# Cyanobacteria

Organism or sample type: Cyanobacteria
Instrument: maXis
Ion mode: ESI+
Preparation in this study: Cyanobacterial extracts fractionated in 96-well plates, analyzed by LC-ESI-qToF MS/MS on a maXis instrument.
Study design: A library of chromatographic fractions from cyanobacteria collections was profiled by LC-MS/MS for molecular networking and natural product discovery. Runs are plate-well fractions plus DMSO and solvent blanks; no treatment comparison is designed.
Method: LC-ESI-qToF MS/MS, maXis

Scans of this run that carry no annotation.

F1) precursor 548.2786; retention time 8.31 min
|Peak m/z|rel. int.|
|---:|---:|
|144.9268|0.06|
|183.1384|0.05|
|205.1228|0.05|
|220.9375|0.07|
|230.9258|0.06|
|236.2001|0.05|
|247.0554|0.06|
|261.9612|0.08|
|262.0869|0.05|
|270.3152|0.07|
|288.1899|0.07|
|293.9009|0.06|
|300.2092|0.05|
|381.6538|0.06|
|451.1818|0.05|
|478.2390|0.05|
|479.1012|0.05|
|497.9991|0.07|
|500.3336|0.07|
|520.2846|0.06|
|545.4037|0.08|
|548.2767|1.00|

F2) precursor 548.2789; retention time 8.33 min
|Peak m/z|rel. int.|
|---:|---:|
|140.0166|0.04|
|213.0485|0.05|
|220.9377|0.07|
|226.9461|0.05|
|239.1459|0.05|
|248.0672|0.04|
|249.0650|0.05|
|335.2909|0.05|
|408.9383|0.05|
|429.7677|0.05|
|435.8627|0.05|
|452.2820|0.05|
|452.7054|0.04|
|453.1883|0.05|
|467.1233|0.05|
|510.2257|0.04|
|511.8139|0.05|
|513.3234|0.04|
|518.3455|0.04|
|545.3367|0.05|
|545.4009|0.09|
|548.2749|1.00|

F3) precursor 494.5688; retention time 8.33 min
|Peak m/z|rel. int.|
|---:|---:|
|91.0543|0.08|
|156.0388|0.08|
|184.8853|0.07|
|207.0116|0.09|
|241.0703|0.07|
|242.2863|0.09|
|266.1757|0.08|
|279.1298|0.08|
|279.1963|0.07|
|289.9362|0.09|
|292.9194|0.08|
|301.1897|0.07|
|305.2202|0.07|
|307.2298|0.08|
|334.1657|0.07|
|347.2621|0.08|
|362.2523|0.10|
|381.2888|0.07|
|391.2437|0.12|
|473.2212|0.10|
|492.2512|0.08|
|494.5650|1.00|

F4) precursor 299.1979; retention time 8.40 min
|Peak m/z|rel. int.|
|---:|---:|
|110.1069|0.05|
|124.1246|0.06|
|139.1087|0.06|
|139.8915|0.05|
|141.0663|0.05|
|213.1903|0.06|
|230.9769|0.05|
|231.1373|0.06|
|239.2372|0.05|
|257.1544|0.05|
|268.1334|0.06|
|273.8737|0.06|
|291.1161|0.05|
|297.2367|0.05|
|299.1950|1.00|

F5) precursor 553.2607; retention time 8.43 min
|Peak m/z|rel. int.|
|---:|---:|
|148.0849|0.04|
|182.0785|0.04|
|186.1374|0.04|
|191.1067|0.04|
|235.1350|0.04|
|236.1326|0.09|
|237.1521|0.04|
|279.1924|0.05|
|279.1987|0.04|
|299.1971|0.07|
|301.1797|0.07|
|313.2730|0.04|
|314.9344|0.04|
|323.0782|0.04|
|327.1982|0.04|
|339.2134|0.04|
|419.1796|0.06|
|439.1007|0.05|
|519.7684|0.04|
|550.2761|0.08|
|551.3941|0.08|
|553.2548|1.00|

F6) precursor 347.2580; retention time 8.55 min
|Peak m/z|rel. int.|
|---:|---:|
|95.0863|0.03|
|109.1029|0.04|
|132.9970|0.04|
|134.9829|0.03|
|135.9489|0.04|
|165.0919|0.03|
|203.9930|0.03|
|233.1393|0.03|
|249.1562|0.04|
|251.1898|0.03|
|253.2538|0.03|
|272.9793|0.03|
|277.1317|0.04|
|286.2306|0.03|
|304.2614|0.03|
|305.1404|0.03|
|314.2467|0.03|
|320.2697|0.04|
|327.2848|0.03|
|327.7535|0.03|
|328.2834|0.03|
|347.2542|1.00|

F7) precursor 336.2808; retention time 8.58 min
|Peak m/z|rel. int.|
|---:|---:|
|131.0010|0.11|
|141.1090|0.06|
|185.0069|0.06|
|187.1283|0.06|
|196.1392|0.22|
|205.1449|0.07|
|226.2675|0.05|
|238.1095|0.06|
|249.8096|0.09|
|262.3156|0.06|
|276.1613|0.05|
|277.1809|0.07|
|300.2436|0.05|
|302.1053|0.05|
|317.2999|0.10|
|333.3055|0.07|
|334.2686|0.04|
|334.2986|0.07|
|336.2761|1.00|

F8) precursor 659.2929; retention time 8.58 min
|Peak m/z|rel. int.|
|---:|---:|
|337.2905|0.02|
|339.2867|1.00|
|340.2900|0.30|
|341.2921|0.13|
|347.2531|0.06|
|507.7867|0.02|
|657.4183|0.03|
|659.2858|0.22|

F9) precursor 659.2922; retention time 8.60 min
|Peak m/z|rel. int.|
|---:|---:|
|226.9568|0.03|
|305.1782|0.03|
|339.2870|1.00|
|340.2884|0.41|
|340.4184|0.03|
|341.2917|0.13|
|342.2905|0.03|
|343.1497|0.03|
|343.3059|0.03|
|344.7591|0.04|
|345.2729|0.03|
|347.2567|0.07|
|368.2390|0.03|
|380.3213|0.04|
|388.8809|0.04|
|398.2067|0.03|
|454.3326|0.03|
|457.2092|0.03|
|498.5011|0.03|
|614.3477|0.03|
|657.3672|0.04|
|659.2875|0.39|

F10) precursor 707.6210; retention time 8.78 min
|Peak m/z|rel. int.|
|---:|---:|
|226.9541|0.06|
|230.9409|0.05|
|262.1674|0.05|
|301.1752|0.05|
|313.2766|0.05|
|334.2708|0.05|
|362.9305|0.06|
|363.1464|0.06|
|365.3021|1.00|
|365.7643|0.05|
|366.3036|0.30|
|367.1931|0.06|
|367.3093|0.07|
|382.2800|0.05|
|393.3030|0.11|
|395.1147|0.05|
|430.9150|0.05|
|431.9319|0.05|
|476.6559|0.05|
|575.4303|0.06|
|705.4705|0.05|
|706.0139|0.08|

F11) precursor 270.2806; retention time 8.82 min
|Peak m/z|rel. int.|
|---:|---:|
|125.1222|0.08|
|150.0969|0.07|
|158.9708|0.12|
|195.0974|0.08|
|198.0021|0.09|
|228.2295|0.06|
|237.1887|0.07|
|241.8429|0.07|
|251.2025|0.07|
|263.7711|0.10|
|270.2778|1.00|

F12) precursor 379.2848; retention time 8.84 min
|Peak m/z|rel. int.|
|---:|---:|
|157.1019|0.04|
|168.9264|0.03|
|196.8528|0.04|
|213.1003|0.04|
|226.9565|0.05|
|255.2271|0.03|
|295.1953|0.04|
|301.2027|0.03|
|310.8889|0.04|
|313.2036|0.07|
|314.2050|0.04|
|317.2307|0.04|
|321.2419|0.04|
|331.2156|0.04|
|333.2269|0.03|
|337.3085|0.09|
|338.2486|0.04|
|357.2835|0.05|
|357.7275|0.05|
|377.2723|0.07|
|377.3017|0.05|
|379.2803|1.00|
